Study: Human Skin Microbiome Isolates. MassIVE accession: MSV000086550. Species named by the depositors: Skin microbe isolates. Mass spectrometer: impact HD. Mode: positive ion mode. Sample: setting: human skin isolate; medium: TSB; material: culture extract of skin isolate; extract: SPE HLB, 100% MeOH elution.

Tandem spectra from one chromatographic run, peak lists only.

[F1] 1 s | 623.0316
269.921 5
287.933 5
289.929 8
290.913 4
291.926 5
331.943 14
351.949 8
353.945 4
373.955 4
393.963 24
413.970 16
415.966 16
455.983 19
457.979 7
475.989 23
477.985 40
540.003 100
541.005 9
558.014 35
623.031 87

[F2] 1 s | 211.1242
70.027 53
72.006 7
86.061 9
92.986 13
98.026 46
104.980 17
110.028 7
111.996 9
114.060 35
116.982 7
122.994 27
127.056 8
134.995 25
138.101 71
153.042 12
154.047 100
155.055 10
155.127 14
183.127 45
194.096 13
209.105 12
211.125 72

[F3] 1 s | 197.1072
70.026 28
72.041 6
72.899 6
92.986 4
98.026 22
98.943 17
100.042 15
111.993 7
116.952 7
124.082 45
132.930 20
134.966 4
137.046 5
141.112 9
142.927 5
150.943 35
153.040 14
154.048 100
155.950 5
169.109 27
180.078 8
197.106 36

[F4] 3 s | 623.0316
269.923 4
289.930 7
290.912 5
331.942 12
333.938 4
351.949 10
353.946 6
373.954 4
393.963 23
395.958 4
413.969 15
415.965 13
455.982 19
457.979 6
475.989 22
477.985 37
540.003 100
541.007 10
558.015 32
623.032 91

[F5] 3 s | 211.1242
70.026 73
72.007 11
86.061 16
86.967 14
92.984 10
98.026 71
104.980 16
111.996 9
114.059 35
122.993 38
127.057 10
130.972 14
132.978 12
134.995 19
138.100 86
153.041 25
154.048 100
155.051 11
155.128 15
161.013 13
183.127 41
211.123 87

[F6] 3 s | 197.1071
70.027 34
72.042 15
72.898 8
98.027 37
98.942 14
100.042 8
111.994 5
116.956 6
124.082 37
124.989 14
126.047 5
132.930 25
136.990 7
137.044 8
141.112 10
142.927 9
150.942 21
153.039 20
154.048 100
155.052 9
169.109 22
197.108 35

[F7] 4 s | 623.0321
269.922 4
287.934 4
289.929 6
329.947 4
331.943 13
351.950 9
353.946 4
373.956 4
393.962 22
395.960 4
413.970 15
415.966 13
455.983 19
457.978 6
475.989 21
477.985 37
478.985 4
540.004 100
541.007 9
558.016 32
623.031 81

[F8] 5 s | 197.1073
70.026 32
70.920 5
72.044 8
72.898 6
98.026 20
98.942 17
100.041 11
111.995 4
116.954 12
124.081 42
124.990 9
132.929 21
137.043 5
141.111 14
142.926 5
150.943 22
153.039 15
154.047 100
169.110 36
170.112 5
180.080 5
197.107 32

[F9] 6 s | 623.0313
125.962 4
269.922 5
287.934 4
289.930 8
290.914 4
331.943 13
351.951 10
353.946 4
373.955 4
393.963 23
395.959 4
413.971 14
415.965 12
455.983 21
457.978 7
475.989 24
477.985 37
478.981 4
540.004 100
541.005 10
558.015 32
623.031 85

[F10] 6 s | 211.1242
70.027 50
86.062 8
92.986 12
98.026 47
104.979 15
110.028 8
111.994 8
114.060 34
116.982 14
122.993 35
127.058 8
130.972 12
132.979 8
134.994 11
138.100 72
153.039 12
154.048 100
155.055 10
155.127 12
183.127 26
194.097 7
211.125 63

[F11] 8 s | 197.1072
70.027 34
70.919 6
72.900 8
98.027 36
98.942 20
100.041 14
111.954 6
111.996 8
124.082 49
124.988 12
126.050 8
132.930 21
137.042 7
141.111 15
142.925 7
150.944 12
153.039 11
154.047 100
155.052 8
169.109 39
180.078 7
197.108 50

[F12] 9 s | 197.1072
70.026 33
72.041 22
72.900 7
98.026 38
98.942 24
100.042 24
111.997 5
116.955 10
124.082 44
124.990 8
125.084 5
132.929 35
137.043 7
141.111 23
150.944 14
153.040 16
153.112 6
154.047 100
155.055 5
169.109 46
180.078 8
197.107 54

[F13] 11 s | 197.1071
70.026 26
72.043 12
72.899 7
98.026 29
98.942 9
100.040 7
106.975 6
111.995 6
124.082 38
132.929 30
134.967 5
141.110 19
142.928 5
150.942 21
152.079 5
153.039 13
154.048 100
155.052 5
169.110 23
173.960 6
180.080 4
197.107 39

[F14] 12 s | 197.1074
70.027 57
72.043 16
72.898 9
98.026 37
98.940 23
111.996 13
114.915 9
116.954 6
124.082 54
124.989 14
132.931 40
136.989 8
137.044 7
141.112 15
142.924 8
150.943 33
153.039 15
154.049 100
155.950 8
169.109 35
180.080 6
197.108 33

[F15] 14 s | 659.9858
133.990 25
160.010 11
164.005 15
177.039 12
179.981 12
191.055 100
200.017 20
203.031 15
207.034 16
209.997 11
213.990 14
219.064 88
230.919 22
235.039 34
240.950 14
246.895 15
361.027 10
365.097 33
382.087 14
390.007 11
657.298 27
658.304 11

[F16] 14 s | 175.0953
70.026 100
71.010 3
72.042 3
82.963 3
84.045 7
100.974 4
110.039 3
116.040 6
118.055 21
118.989 4
121.003 3
130.070 22
133.009 5
137.006 4
158.065 4
175.096 4

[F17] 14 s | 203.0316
70.025 11
71.021 8
74.972 5
84.008 6
89.980 6
92.985 7
111.996 5
115.005 100
125.043 7
130.021 7
130.973 13
148.986 10
158.103 8

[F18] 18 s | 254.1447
70.026 5
84.045 3
97.042 3
98.026 15
110.039 8
115.055 2
122.067 4
125.041 31
129.075 2
166.110 4
167.093 43
168.097 3
194.107 16
195.091 100
196.094 8
254.145 11

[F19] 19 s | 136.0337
66.990 2
91.020 3
91.990 21
94.006 6
109.018 5
119.005 100
120.007 3
136.034 47

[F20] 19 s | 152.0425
77.002 9
79.017 8
80.012 15
81.021 7
94.031 15
95.015 5
96.047 4
105.013 3
106.033 22
107.040 4
108.012 4
109.021 3
110.003 17
122.030 3
123.038 5
124.046 9
128.016 3
133.022 3
134.032 100
135.002 31
135.034 6
137.020 2

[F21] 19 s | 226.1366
70.026 12
84.045 11
98.026 4
100.042 4
112.044 5
125.041 100
126.045 5
136.084 5
141.075 3
153.040 7
154.048 46
155.051 3
169.073 3
181.111 18
209.108 88
210.112 6
226.135 6

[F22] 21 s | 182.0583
70.025 7
77.000 3
84.045 3
86.024 4
91.019 100
92.023 4
93.013 3
94.030 4
95.015 35
103.022 6
107.017 18
109.032 4
110.040 4
114.023 4
118.035 8
119.019 37
123.014 30
124.018 3
136.048 37
137.044 3
139.059 3
147.016 7

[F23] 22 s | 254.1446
70.026 4
97.042 2
98.026 14
122.066 5
125.041 24
154.048 2
166.109 6
167.093 50
168.097 4
194.107 20
195.091 100
196.094 7
220.089 2
254.144 12

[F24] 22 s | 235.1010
70.027 6
81.008 3
82.016 8
83.024 8
93.010 6
110.039 100
111.043 4
118.035 3
121.009 4
128.020 11
137.043 3
138.039 3
146.033 58
147.037 2
149.044 3
154.048 5
155.055 2
162.077 14
166.036 5
207.103 6
217.090 7
235.101 47

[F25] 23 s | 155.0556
68.010 2
70.026 66
71.028 2
80.013 2
82.029 51
83.035 5
85.004 14
92.986 2
97.042 2
98.026 8
99.058 12
110.028 3
111.998 2
114.011 2
127.057 41
128.058 2
130.036 2
136.047 2
138.028 3
153.040 5
155.055 100

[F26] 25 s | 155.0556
68.010 3
70.026 83
71.029 3
80.012 2
82.028 47
83.035 8
85.004 13
92.985 3
97.042 3
98.027 10
99.058 14
110.028 6
114.011 2
124.033 2
125.040 2
127.057 41
130.035 4
137.043 2
138.026 3
153.040 4
155.055 100

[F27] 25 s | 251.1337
70.026 3
98.026 9
110.039 13
122.066 3
125.041 19
154.048 2
167.093 30
178.111 4
194.107 6
195.091 100
196.095 4
251.133 3

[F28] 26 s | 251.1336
70.026 3
98.026 9
110.039 17
122.066 3
125.041 20
154.047 2
167.093 29
178.111 6
194.107 6
195.091 100
196.094 4
251.133 3

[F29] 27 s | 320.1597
70.026 3
85.004 4
98.026 18
107.017 10
127.057 4
134.032 7
135.039 3
136.047 16
137.049 2
146.033 5
155.056 11
163.062 3
186.069 3
188.085 7
216.082 18
233.110 50
234.113 8
260.122 4
261.107 100
262.110 13
303.132 7
320.159 23

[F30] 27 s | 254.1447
70.026 4
98.026 13
122.066 3
125.041 23
154.048 3
167.094 32
168.097 3
169.109 5
194.107 5
195.091 100
196.095 7
197.106 6
254.144 7

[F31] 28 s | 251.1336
70.027 4
83.024 2
86.060 2
93.010 3
95.026 2
98.026 10
110.039 36
111.042 2
122.066 3
125.041 21
136.047 2
154.048 2
166.036 3
167.093 30
168.097 2
178.110 11
194.107 5
195.091 100
196.095 4
223.136 2
251.134 6

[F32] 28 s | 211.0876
68.011 8
70.026 39
86.024 31
96.010 8
98.026 63
114.024 73
118.034 16
120.014 10
130.974 4
132.016 6
134.031 8
137.079 7
138.099 5
146.033 21
154.048 5
155.056 4
165.077 28
167.092 4
168.032 12
170.047 6
193.075 11
211.087 100

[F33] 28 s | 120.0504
65.000 3
77.001 22
79.017 3
91.019 48
95.016 5
102.014 11
103.021 100
104.027 4
105.013 15
118.034 12
120.050 14

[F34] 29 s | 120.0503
65.000 6
77.001 35
78.006 3
80.015 4
91.019 51
92.022 4
93.034 3
95.014 14
102.012 10
103.021 100
104.025 7
105.012 18
118.034 14
120.050 16

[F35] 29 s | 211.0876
68.010 7
70.027 33
84.008 4
86.024 29
94.031 4
96.011 5
98.026 71
114.024 79
117.027 3
118.034 16
120.014 12
132.015 7
134.032 4
146.033 24
154.048 6
165.077 12
167.093 4
168.031 10
170.047 4
174.031 3
193.076 4
211.087 100

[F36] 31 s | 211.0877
68.010 6
70.026 22
86.024 26
91.019 4
94.030 4
98.026 58
110.040 2
114.024 73
115.027 3
118.034 9
120.014 6
132.015 6
138.100 3
146.033 18
154.047 4
165.077 3
167.092 3
168.032 7
170.047 3
174.032 2
186.043 3
211.087 100

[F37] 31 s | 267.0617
70.026 4
84.045 5
98.943 5
100.042 17
103.022 9
107.017 12
110.039 8
119.019 3
120.050 100
121.054 6
129.073 3
130.972 8
131.021 4
136.047 17
148.986 5
152.031 4
166.061 14
169.073 4
176.032 9
203.058 7
211.087 4
267.063 5

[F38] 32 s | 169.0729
68.010 3
70.026 100
71.030 4
72.006 15
91.019 2
92.023 3
94.038 3
96.047 22
98.026 34
103.021 13
104.025 19
113.076 2
120.050 9
121.054 20
124.046 5
134.032 5
139.060 2
141.075 11
152.044 8
154.048 5
167.056 3
169.073 54

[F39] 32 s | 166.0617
70.026 11
72.006 2
77.001 5
79.017 5
91.019 12
93.035 7
95.015 3
96.047 4
98.027 4
102.013 2
103.021 98
104.025 5
105.012 2
119.041 2
120.050 100
121.053 7
141.074 2

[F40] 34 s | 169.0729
68.011 2
70.026 100
71.029 4
72.006 24
96.046 22
98.027 32
104.027 2
113.074 3
121.050 5
124.046 6
125.078 2
134.032 3
139.059 3
141.074 12
152.045 6
153.040 3
154.047 4
167.057 5
169.073 50

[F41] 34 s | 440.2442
70.026 19
115.056 8
127.058 12
129.074 5
130.020 14
136.048 9
147.050 53
148.052 4
155.056 12
169.109 23
170.113 5
181.073 4
189.066 4
197.108 4
198.102 4
203.082 10
209.073 3
212.119 8
226.100 4
227.084 10
244.112 100
245.114 15

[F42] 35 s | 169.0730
68.010 3
70.026 100
72.006 16
96.047 23
98.026 25
99.029 2
113.077 2
121.049 4
122.052 2
123.061 2
124.045 8
125.078 3
134.030 8
139.058 3
141.075 7
148.989 2
151.059 2
152.045 6
153.042 3
154.047 5
167.055 3
169.072 43

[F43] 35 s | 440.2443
70.027 30
110.040 4
115.055 7
127.058 17
129.073 8
130.021 13
136.047 62
137.050 11
147.049 54
155.055 14
169.109 26
189.064 8
203.081 66
204.085 14
207.093 12
208.094 7
212.119 17
226.100 5
227.085 16
244.112 100
245.115 16
269.143 5

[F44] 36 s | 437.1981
70.026 29
115.056 9
127.057 15
129.073 4
130.021 7
136.047 82
137.051 9
141.074 4
147.049 28
155.056 13
169.073 4
169.109 16
185.069 3
203.081 100
204.085 10
207.093 23
208.092 6
212.120 15
226.101 4
227.084 7
244.112 51
269.145 7

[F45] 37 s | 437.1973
70.026 31
115.055 7
119.018 3
127.057 10
129.073 5
130.020 5
136.047 89
137.051 10
141.076 3
147.049 11
155.055 10
169.109 7
185.070 3
203.082 100
204.085 10
207.092 21
208.094 4
209.072 3
212.120 9
226.099 3
244.112 20
269.146 4

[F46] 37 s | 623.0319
269.923 5
274.917 4
287.933 4
289.929 6
290.913 4
291.926 4
331.943 11
351.952 9
353.945 5
393.963 24
395.959 4
413.971 14
415.966 14
455.983 19
457.979 6
475.989 23
477.985 39
540.004 100
541.008 9
558.014 31
621.297 4
623.031 81

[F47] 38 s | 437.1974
70.026 22
115.055 5
119.018 3
127.057 9
129.074 2
136.048 79
137.051 8
141.075 2
147.050 2
155.056 8
169.110 4
189.066 2
201.103 4
203.082 100
204.085 12
207.092 22
208.094 3
212.120 10
226.100 2
235.090 3
244.111 4
269.145 4

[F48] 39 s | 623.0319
289.929 6
290.914 4
291.925 4
329.947 4
331.943 10
351.950 8
353.946 5
373.957 4
393.962 23
395.960 4
413.970 13
415.965 14
455.983 20
457.979 6
475.989 21
477.985 37
540.003 100
541.006 9
558.014 31
623.031 83

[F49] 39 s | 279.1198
70.027 9
84.045 4
86.023 3
91.020 23
98.942 6
107.017 6
110.039 4
116.039 23
119.018 25
120.022 3
120.051 9
127.056 4
129.072 3
130.972 6
136.047 100
137.051 6
147.018 2
148.986 4
150.051 8
162.068 4
175.095 4
191.000 3

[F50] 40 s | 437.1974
70.026 20
110.040 3
115.055 4
127.057 8
129.074 3
136.048 78
137.051 9
141.075 3
155.055 8
169.073 2
169.109 2
173.104 4
185.070 2
189.065 2
201.103 6
203.082 100
204.084 13
207.092 25
208.095 4
212.119 11
235.090 4
269.144 5

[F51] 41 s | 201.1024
72.006 17
84.043 6
85.003 15
86.061 100
96.047 6
98.942 33
110.015 5
110.040 9
113.003 10
114.010 7
114.061 22
116.954 15
126.062 24
128.078 31
130.035 31
134.029 6
141.074 21
153.076 32
155.091 11
156.078 9
173.104 26
201.101 6

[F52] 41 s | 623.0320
269.921 5
289.929 8
290.914 4
331.944 12
333.939 4
351.949 7
353.946 5
373.954 5
393.963 21
395.958 5
413.970 16
415.965 13
455.982 20
457.976 6
475.989 19
477.985 37
540.003 100
541.006 9
558.016 33
623.031 89

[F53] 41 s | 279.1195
70.026 10
84.045 7
91.019 34
92.023 9
98.942 7
107.016 4
110.039 5
116.040 24
119.019 26
120.051 20
121.054 11
129.072 5
130.973 5
136.047 100
137.051 6
150.050 6
175.063 8
176.066 7
186.104 5
187.108 7
232.135 7
260.131 10

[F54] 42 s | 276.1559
84.045 30
91.019 80
103.021 8
112.044 19
113.004 17
116.039 8
120.050 100
121.054 7
129.073 7
130.036 23
136.047 24
147.065 12
168.065 8
175.063 90
176.066 7
186.105 43
203.060 13
214.102 8
231.131 43
259.128 86
260.131 10
276.156 9

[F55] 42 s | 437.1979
70.026 28
86.061 9
110.039 30
115.055 10
127.057 19
129.073 5
136.047 84
137.050 10
141.074 7
155.056 16
156.051 45
169.074 4
201.102 7
203.082 100
204.085 14
207.092 21
208.093 4
212.120 20
226.100 7
235.091 6
254.134 5
269.145 13

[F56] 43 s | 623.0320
189.065 5
269.922 4
289.929 7
291.926 4
331.944 11
333.939 4
351.949 9
353.947 5
373.954 4
393.963 23
395.959 5
413.970 15
415.965 15
455.982 21
457.978 6
475.989 25
477.985 37
478.981 4
540.004 100
541.005 9
558.014 33
623.031 81

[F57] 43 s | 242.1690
84.045 39
85.004 17
86.061 25
95.015 4
96.047 6
112.044 26
113.003 21
113.076 69
114.011 11
129.073 5
141.075 100
142.078 4
152.117 46
153.121 4
169.073 11
170.081 15
180.115 8
197.143 52
198.148 4
225.141 78
226.143 7
242.168 9

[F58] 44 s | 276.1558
84.045 29
91.019 73
103.021 8
112.044 20
113.003 16
120.050 100
121.054 9
129.073 7
130.036 21
136.047 12
146.033 7
147.065 13
168.064 8
175.063 86
176.066 7
186.105 43
203.061 15
214.103 8
231.131 39
259.127 80
260.131 8
276.156 9

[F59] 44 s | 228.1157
70.027 3
73.001 2
84.044 4
85.004 25
86.061 14
96.047 14
110.040 3
113.004 7
113.076 62
114.079 2
120.052 3
124.046 4
130.973 3
141.075 100
142.077 4
159.066 8
169.073 18
211.087 16

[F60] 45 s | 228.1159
70.026 5
84.045 5
85.004 25
86.061 11
96.047 13
113.003 8
113.076 60
114.079 3
124.046 5
141.075 100
142.078 5
159.066 2
169.073 16
211.088 15

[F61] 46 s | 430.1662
70.026 3
86.025 3
110.040 48
111.042 4
127.057 2
129.073 2
136.047 4
155.054 3
156.052 2
166.036 8
171.052 3
176.059 46
177.061 6
189.065 4
204.057 11
221.084 100
222.086 15
249.081 41
250.084 8
267.094 4
319.129 4
430.165 6

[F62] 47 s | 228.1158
69.031 2
70.027 6
84.045 4
85.003 26
86.061 12
96.046 10
110.040 3
113.003 11
113.076 63
114.080 3
115.056 3
116.039 2
122.993 2
124.045 3
141.075 100
142.078 5
169.073 16
211.088 16

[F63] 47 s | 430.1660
110.039 47
111.043 3
127.057 3
136.048 4
146.033 3
155.055 3
156.052 2
166.036 9
171.053 4
176.058 47
177.060 7
188.048 15
189.060 3
204.057 8
205.075 3
221.084 100
222.087 17
249.081 43
250.084 8
267.093 4
319.127 4
430.165 5
